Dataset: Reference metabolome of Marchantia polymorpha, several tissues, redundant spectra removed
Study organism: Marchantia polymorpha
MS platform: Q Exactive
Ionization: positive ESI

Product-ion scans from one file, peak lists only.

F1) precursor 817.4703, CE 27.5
(57.0345, 6.1), (61.0291, 10.5), (67.0550, 15.0), (69.0342, 8.6), (75.9288, 6.6), (79.0548, 13.7), (81.0340, 7.5), (81.0704, 13.1), (85.0289, 16.3), (93.0705, 11.3), (95.0858, 13.0), (97.0291, 10.4), (144.1033, 8.5), (199.2141, 8.2), (491.2583, 9.5), (636.9493, 9.0), (720.0045, 9.1), (817.4713, 100.0)

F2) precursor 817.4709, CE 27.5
(93.0698, 20.2), (148.8220, 17.2), (342.7751, 23.1), (630.7001, 22.0), (817.4669, 100.0)

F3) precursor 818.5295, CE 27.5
(71.0735, 16.8), (86.0970, 100.0), (110.9673, 8.9), (124.9991, 8.7), (144.9075, 8.0), (146.9813, 19.2), (148.9515, 8.5), (155.1131, 8.2), (184.0735, 31.8), (265.2378, 8.4), (469.3451, 10.0), (606.4537, 11.2), (635.4655, 35.8), (636.8998, 10.8), (759.4556, 45.0), (775.2383, 11.3), (793.6775, 10.1), (818.5283, 12.9)

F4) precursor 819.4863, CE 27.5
(61.0288, 15.0), (79.0221, 12.0), (79.0551, 15.0), (91.0549, 13.7), (148.0946, 12.2), (491.2616, 22.1), (671.1549, 16.8), (785.4523, 15.8), (819.4841, 100.0)

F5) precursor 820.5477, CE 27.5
(60.0815, 6.8), (71.0735, 5.5), (86.0969, 43.4), (104.1074, 2.2), (125.0000, 25.3), (169.1969, 2.0), (184.0734, 100.0), (216.7996, 2.1), (549.6714, 3.0)

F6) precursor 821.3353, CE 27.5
(78.0830, 51.9), (204.0643, 100.0), (228.1422, 62.8), (252.7738, 70.7), (535.8262, 71.8), (603.1738, 76.5)

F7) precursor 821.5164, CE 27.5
(60.9005, 7.0), (61.0292, 10.4), (67.0550, 12.6), (69.0345, 10.7), (73.0292, 9.7), (81.0709, 12.9), (85.0289, 15.7), (86.0972, 15.0), (91.0547, 16.0), (93.0704, 10.7), (95.0863, 11.2), (97.0294, 14.5), (217.9907, 8.8), (350.2068, 11.5), (821.5145, 100.0)

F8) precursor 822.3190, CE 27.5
(63.0131, 26.9), (70.0659, 69.2), (108.0815, 44.6), (135.0926, 46.9), (149.0709, 43.3), (163.0858, 82.6), (164.0722, 37.5), (172.0392, 100.0), (204.0657, 93.2), (231.1131, 35.0), (307.0334, 43.7), (511.0587, 37.8), (772.2788, 66.8)

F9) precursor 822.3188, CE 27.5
(70.0659, 27.2), (136.0756, 23.5), (147.0914, 100.0), (157.8859, 21.6), (172.0399, 20.5), (187.8523, 22.3), (205.1377, 24.1), (214.9812, 24.1), (233.1278, 22.9), (277.1190, 35.8), (455.1676, 27.6), (468.1731, 52.3), (548.1995, 20.3)

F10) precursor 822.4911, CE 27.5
(60.0815, 7.8), (60.9673, 1.8), (71.0735, 6.1), (74.9035, 2.2), (86.0970, 41.0), (104.1074, 4.2), (124.9998, 21.2), (166.0276, 3.4), (184.0734, 100.0), (504.5078, 3.0), (518.6808, 3.2), (675.3839, 2.7), (822.4971, 3.7)

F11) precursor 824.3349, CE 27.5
(90.9036, 44.6), (136.0758, 64.5), (140.0900, 45.8), (163.0860, 54.2), (164.0704, 58.5), (164.7920, 50.7), (166.0868, 82.4), (172.0391, 62.2), (191.2187, 49.4), (204.0668, 52.1), (249.1231, 87.5), (279.1130, 66.1), (293.1136, 81.1), (337.1201, 47.2), (369.1453, 62.1), (542.7006, 55.2), (774.3021, 100.0)

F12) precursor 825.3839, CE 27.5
(160.0279, 4.1), (183.0441, 4.8), (275.0819, 6.1), (303.1255, 15.5), (320.1535, 7.3), (321.1371, 40.5), (326.1426, 4.4), (343.1691, 8.9), (344.1530, 98.2), (345.1551, 4.7), (370.1685, 19.4), (386.1634, 6.5), (388.1793, 15.1), (411.1951, 25.8), (414.1583, 11.9), (432.1693, 100.0), (455.1850, 16.8), (473.1956, 7.2)

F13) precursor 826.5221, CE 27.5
(60.0815, 8.8), (71.0736, 3.1), (85.0527, 2.4), (86.0970, 47.7), (98.9846, 5.3), (104.1074, 4.6), (107.1393, 2.4), (124.9998, 24.4), (184.0733, 100.0), (191.8685, 2.8), (236.8546, 3.3), (255.2802, 2.7), (417.1617, 3.2), (826.5223, 6.1)

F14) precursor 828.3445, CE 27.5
(64.8957, 31.6), (87.0445, 63.5), (89.0602, 90.1), (130.0865, 41.5), (133.0861, 100.0), (133.9656, 36.8), (164.0709, 48.2), (172.0386, 54.6), (204.0664, 46.1), (385.6858, 39.5), (691.2855, 45.8)

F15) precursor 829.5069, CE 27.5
(67.0549, 18.7), (84.0802, 15.4), (86.0966, 21.1), (93.0708, 18.0), (124.9997, 26.9), (148.9907, 16.7), (184.0735, 40.9), (346.2129, 18.7), (829.5085, 100.0)

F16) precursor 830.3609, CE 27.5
(57.9239, 37.4), (63.0314, 42.0), (70.0660, 47.3), (84.0818, 54.4), (109.9877, 39.4), (114.8421, 44.4), (117.0735, 37.5), (136.0770, 60.3), (137.0600, 75.1), (153.9174, 48.8), (163.0592, 55.3), (177.1032, 70.5), (299.1394, 100.0), (309.1238, 89.6), (369.1438, 89.4), (392.2825, 49.8), (830.3538, 78.5)

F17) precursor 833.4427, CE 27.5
(174.0484, 11.6), (175.9456, 14.1), (184.0736, 13.4), (248.8384, 13.8), (339.8853, 14.4), (350.1953, 15.7), (382.3427, 16.1), (444.3251, 14.5), (455.7267, 16.1), (496.2747, 14.6), (603.1727, 15.7), (611.5821, 16.2), (686.4777, 21.2), (764.5561, 16.3), (833.4478, 100.0)

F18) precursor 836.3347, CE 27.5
(70.0655, 39.1), (91.9380, 30.7), (122.0607, 38.0), (126.0306, 37.4), (147.0929, 46.8), (159.0921, 74.5), (204.0667, 65.3), (231.0770, 100.0), (251.1182, 41.6), (291.0963, 37.8), (305.1141, 75.9), (363.1837, 45.7), (369.1452, 82.0), (477.3909, 48.2), (756.2161, 48.9), (818.3215, 66.4)

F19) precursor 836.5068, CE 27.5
(60.0816, 9.2), (66.8839, 1.6), (71.0737, 5.9), (86.0970, 41.5), (98.9848, 2.8), (104.1071, 4.3), (125.0001, 20.7), (184.0734, 100.0), (241.2707, 1.8), (354.2014, 1.9), (548.4675, 1.8), (683.8683, 2.0), (836.5049, 4.6)

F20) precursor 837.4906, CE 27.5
(60.0816, 12.7), (104.1074, 98.0), (205.8863, 10.8), (281.2797, 10.2), (758.6750, 11.4), (837.4893, 100.0)

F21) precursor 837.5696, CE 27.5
(65.0338, 19.8), (297.2054, 26.1), (309.3005, 23.5), (412.8887, 26.3), (600.0012, 25.3), (684.1259, 32.3), (837.5649, 100.0)

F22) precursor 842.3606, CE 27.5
(91.0549, 38.4), (132.0687, 49.6), (145.0767, 36.2), (172.0404, 36.4), (195.9075, 33.2), (204.0650, 56.1), (267.1130, 48.6), (279.1144, 47.2), (281.1265, 37.9), (309.1234, 51.0), (311.1396, 100.0), (325.8325, 43.5), (369.1448, 53.0), (450.7730, 39.0), (571.8495, 38.9), (587.2923, 45.9), (647.1583, 44.1), (792.3171, 98.6)

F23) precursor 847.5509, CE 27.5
(65.9525, 4.6), (68.0481, 4.9), (75.1012, 5.1), (523.5422, 6.7), (719.5033, 7.9), (847.5494, 100.0)

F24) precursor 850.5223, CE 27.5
(60.0815, 10.3), (71.0735, 6.7), (86.0969, 49.8), (98.9846, 4.7), (104.1074, 4.1), (112.9367, 1.6), (125.0000, 22.4), (184.0733, 100.0), (201.8859, 1.7), (230.2113, 1.7), (299.9857, 1.7), (310.2921, 2.1), (459.7539, 2.0), (561.0214, 1.8), (579.9822, 2.0), (594.3111, 1.7), (739.4086, 2.1), (850.5192, 3.9)

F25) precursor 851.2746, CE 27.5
(107.0500, 14.0), (109.0650, 100.0), (185.0672, 10.3), (201.8766, 5.6), (208.0824, 12.6), (255.0873, 10.0), (273.0973, 15.2), (296.1143, 20.7), (301.0933, 13.7), (319.1008, 9.6), (345.0838, 12.9), (360.1305, 7.1), (386.1096, 9.0), (404.1193, 16.6), (405.1182, 15.1), (425.1440, 32.9), (469.1339, 10.3), (511.5383, 6.0)

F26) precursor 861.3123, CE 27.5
(70.0660, 8.2), (86.0969, 6.7), (107.0734, 8.6), (196.0989, 19.2), (209.1077, 11.9), (210.0933, 6.6), (210.1148, 7.9), (211.1230, 23.6), (227.1176, 8.3), (237.1024, 13.2), (239.1181, 14.3), (255.1128, 14.0), (281.1284, 11.7), (283.1075, 100.0), (287.1382, 21.0), (299.1393, 23.8), (325.1174, 48.7), (611.2470, 29.4)

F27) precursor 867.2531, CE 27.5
(109.0652, 47.1), (183.0326, 48.2), (201.0434, 49.5), (206.0488, 46.3), (224.0591, 45.2), (247.0756, 35.6), (268.0503, 20.6), (271.0645, 18.6), (289.0750, 37.7), (291.0649, 27.5), (312.0904, 100.0), (356.0813, 56.7), (376.1053, 34.3), (377.1061, 20.2), (420.0976, 17.0), (421.0951, 24.9), (441.1220, 67.3), (485.1108, 32.1)

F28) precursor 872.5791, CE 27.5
(71.0738, 7.6), (86.0970, 47.2), (98.9846, 4.0), (104.1076, 4.4), (120.1054, 2.3), (124.9999, 26.4), (184.0733, 100.0), (230.9256, 2.2), (335.1563, 2.4)

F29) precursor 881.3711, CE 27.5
(86.1037, 21.6), (130.0656, 100.0), (146.0608, 24.3), (163.0869, 30.2), (164.0722, 26.3), (180.8609, 25.9), (188.0709, 37.3), (204.0636, 26.1), (212.1097, 31.7), (221.0916, 32.9), (229.9966, 25.0), (276.6948, 37.8), (307.8970, 29.6), (309.1238, 36.1), (369.1452, 36.6), (553.4849, 32.1), (701.3492, 28.3)

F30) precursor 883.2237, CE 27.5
(107.0500, 40.6), (109.0650, 92.1), (220.0069, 12.0), (222.0218, 13.5), (271.0057, 13.2), (287.0378, 35.4), (312.0317, 15.3), (313.0158, 12.6), (328.0640, 24.3), (331.0262, 22.8), (333.0416, 21.2), (354.0439, 30.0), (372.0560, 19.2), (377.0332, 33.3), (395.0438, 40.5), (436.0677, 100.0), (438.8315, 10.8), (501.0844, 81.5)
